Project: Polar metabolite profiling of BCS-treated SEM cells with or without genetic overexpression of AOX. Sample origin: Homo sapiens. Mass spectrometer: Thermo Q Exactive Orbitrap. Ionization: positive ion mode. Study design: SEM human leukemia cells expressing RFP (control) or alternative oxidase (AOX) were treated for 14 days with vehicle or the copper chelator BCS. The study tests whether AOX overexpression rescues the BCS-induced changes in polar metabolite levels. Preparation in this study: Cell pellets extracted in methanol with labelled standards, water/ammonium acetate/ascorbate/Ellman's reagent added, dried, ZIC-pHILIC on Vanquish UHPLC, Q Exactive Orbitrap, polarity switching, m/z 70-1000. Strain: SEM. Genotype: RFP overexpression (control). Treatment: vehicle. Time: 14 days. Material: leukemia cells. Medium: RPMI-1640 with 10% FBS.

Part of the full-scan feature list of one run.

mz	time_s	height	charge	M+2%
149.064	635	2.7e5	-	-
84.044	635	2.7e5	-	-
133.061	635	2.5e5	-	-
324.091	635	1.4e5	-	-
154.074	635	1.1e5	-	-
321.091	635	1.1e5	-	-
221.003	635	6.8e4	-	-
268.102	635	4.5e4	-	-
118.079	637	2.1e5	-	-
89.107	637	1.5e5	-	-
262.103	637	1.3e5	1	-
245.112	637	1.2e5	-	-
319.159	637	1.2e5	-	-
170.057	637	8.8e4	-	-
110.071	637	7.5e4	-	-
385.001	637	5.1e4	-	-
342.101	637	4.9e4	-	-
351.074	637	4.7e4	-	-
335.072	638	4.2e5	1	-
232.042	638	4.0e5	-	-
281.029	638	3.5e5	-	-
214.032	638	1.5e5	-	-
475.093	638	1.3e5	-	-
261.120	638	1.2e5	-	-
250.050	638	1.1e5	-	-
164.084	638	1.0e5	-	-
357.054	638	9.6e4	-	-
283.018	638	8.0e4	-	-
285.093	638	7.5e4	-	-
233.026	638	7.2e4	-	-
219.026	638	5.5e4	-	-
246.000	638	5.1e4	-	-
263.041	638	4.9e4	-	-
263.049	638	4.6e4	-	-
383.101	638	4.3e4	-	-
234.076	640	4.3e5	-	-
290.145	640	3.6e5	-	-
248.087	640	2.0e5	-	-
391.100	640	1.7e5	-	-
383.114	640	1.4e5	-	-
184.065	640	1.3e5	-	-
387.069	640	1.0e5	-	-
868.129	640	8.6e4	-	-
338.075	640	8.4e4	-	-
301.015	640	7.8e4	-	-
243.026	640	7.7e4	-	-
307.025	640	7.4e4	-	-
386.144	640	6.9e4	-	-
260.043	640	5.6e4	-	-
82.013	640	4.2e4	-	-
305.107	640	3.9e4	-	-
230.026	641	1.6e5	-	-
172.116	641	9.0e4	-	-
364.097	641	7.6e4	-	-
402.032	641	7.1e4	-	-
225.070	641	6.3e4	-	-
134.027	641	5.8e4	-	-
245.056	641	5.7e4	-	-
386.990	641	5.0e4	-	-
337.060	641	4.9e4	-	-
365.008	641	4.9e4	-	-
198.097	641	4.7e4	-	-
308.089	641	4.5e4	-	-
329.060	641	4.0e4	-	-
252.997	641	4.0e4	-	-
223.063	641	3.9e4	-	-
184.048	643	2.7e5	-	-
369.052	643	1.4e5	-	-
262.139	643	1.4e5	-	-
164.128	643	9.6e4	-	-
245.026	643	5.9e4	-	-
294.081	643	5.0e4	-	-
252.188	643	4.1e4	-	-
299.036	644	4.0e5	1	-
347.070	644	1.3e5	-	-
315.010	644	1.1e5	-	-
304.160	644	1.0e5	-	-
347.057	644	7.9e4	-	-
277.054	646	1.4e5	-	-
289.052	646	4.6e4	-	-
322.111	647	9.7e4	-	-
142.948	647	8.1e4	-	-
389.128	649	4.6e4	-	-
273.071	649	3.9e4	-	-
447.065	650	1.2e5	-	-
324.057	650	6.2e4	-	-
252.992	653	4.0e5	-	-
181.008	653	2.5e5	-	-
132.065	653	2.5e5	-	-
482.995	653	1.3e5	-	-
268.966	653	8.3e4	-	-
165.051	653	6.2e4	-	-
261.071	653	5.6e4	-	-
414.949	653	5.2e4	-	-
360.138	653	4.7e4	-	-
392.967	653	4.2e4	-	-
389.078	655	2.4e5	-	-
340.085	655	1.7e5	-	-
454.996	655	8.5e4	-	-
468.998	655	7.0e4	-	-
461.001	655	6.8e4	-	-
160.075	655	6.8e4	-	-
348.054	655	6.5e4	-	-
200.041	655	6.4e4	-	-
313.028	655	6.0e4	-	-
489.083	655	5.8e4	-	-
476.977	655	5.5e4	-	-
276.154	655	4.7e4	-	-
387.063	655	4.5e4	-	-
196.982	655	4.4e4	-	-
319.019	655	4.0e4	-	-
133.101	655	3.8e4	-	-
367.096	656	3.6e5	1	-
246.984	656	3.1e5	-	-
313.065	656	2.3e5	-	-
349.086	656	1.8e5	-	-
442.061	656	1.6e5	-	-
273.036	656	1.6e5	-	-
337.030	656	1.4e5	-	-
205.081	656	1.2e5	-	-
447.016	656	1.2e5	-	-
366.064	656	7.1e4	-	-
322.075	656	5.7e4	-	-
338.340	656	5.5e4	-	-
190.034	656	5.2e4	-	-
254.086	656	5.1e4	-	-
304.065	656	4.5e4	-	-
405.052	656	4.2e4	-	-
291.081	656	3.8e4	-	-
226.055	658	6.2e5	-	-
331.076	658	1.8e5	-	-
334.075	658	9.0e4	-	-
462.991	658	6.1e4	-	-
208.045	658	5.0e4	-	-
225.071	658	4.3e4	-	-
589.041	659	1.8e5	1	-
216.017	659	6.2e4	-	-
260.196	659	5.4e4	-	-
212.086	659	3.9e4	-	-
611.019	659	3.9e4	-	-
231.097	661	2.8e5	-	-
278.086	661	2.6e5	-	-
321.091	661	2.4e5	-	-
627.944	661	2.0e5	-	-
753.962	661	1.7e5	1	-
759.966	661	1.6e5	1	28
258.109	661	1.5e5	-	-
303.081	661	1.4e5	-	-
249.107	661	1.4e5	-	-
277.102	661	1.2e5	-	-
257.076	661	1.2e5	-	-
232.081	661	1.1e5	-	-
296.096	661	9.3e4	-	-
260.076	661	8.2e4	-	-
184.066	661	7.6e4	-	-
276.070	661	5.4e4	-	-
185.092	661	5.2e4	-	-
171.076	661	5.2e4	-	-
339.101	661	4.4e4	-	-
185.070	661	4.2e4	-	-
525.028	661	4.1e4	-	-
629.943	661	4.0e4	-	-
567.966	662	1.2e5	-	-
746.093	662	6.1e4	-	-
775.943	662	5.5e4	-	-
532.438	662	4.0e4	-	-
81.998	662	3.9e4	-	-
589.006	664	3.6e5	1	19
546.999	664	2.0e5	1	-
97.991	664	1.4e5	-	-
567.058	664	1.1e5	-	-
97.028	664	1.1e5	-	-
586.973	664	7.9e4	-	-
212.084	664	4.4e4	-	-
159.112	664	4.4e4	-	-
410.023	664	4.2e4	-	-
368.262	664	3.9e4	-	-
139.018	665	1.4e5	-	-
194.084	665	9.1e4	-	-
911.999	665	8.7e4	-	-
190.049	665	8.4e4	-	-
97.027	665	6.2e4	-	-
172.169	665	4.6e4	-	-
551.952	667	1.7e5	1	-
382.076	667	1.0e5	-	-
508.040	667	8.9e4	-	-
545.950	667	8.7e4	-	-
628.945	667	6.6e4	-	-
560.921	667	4.8e4	-	-
484.128	667	4.2e4	-	-
348.068	669	3.2e5	-	-
426.989	669	5.9e4	-	-
708.505	669	4.4e4	-	-
178.159	669	4.3e4	-	-
281.098	670	5.4e4	-	-
174.992	670	4.2e4	-	-
391.042	672	1.8e5	-	-
88.039	672	7.9e4	-	-
159.040	673	2.2e5	-	-
706.009	673	1.4e5	1	-
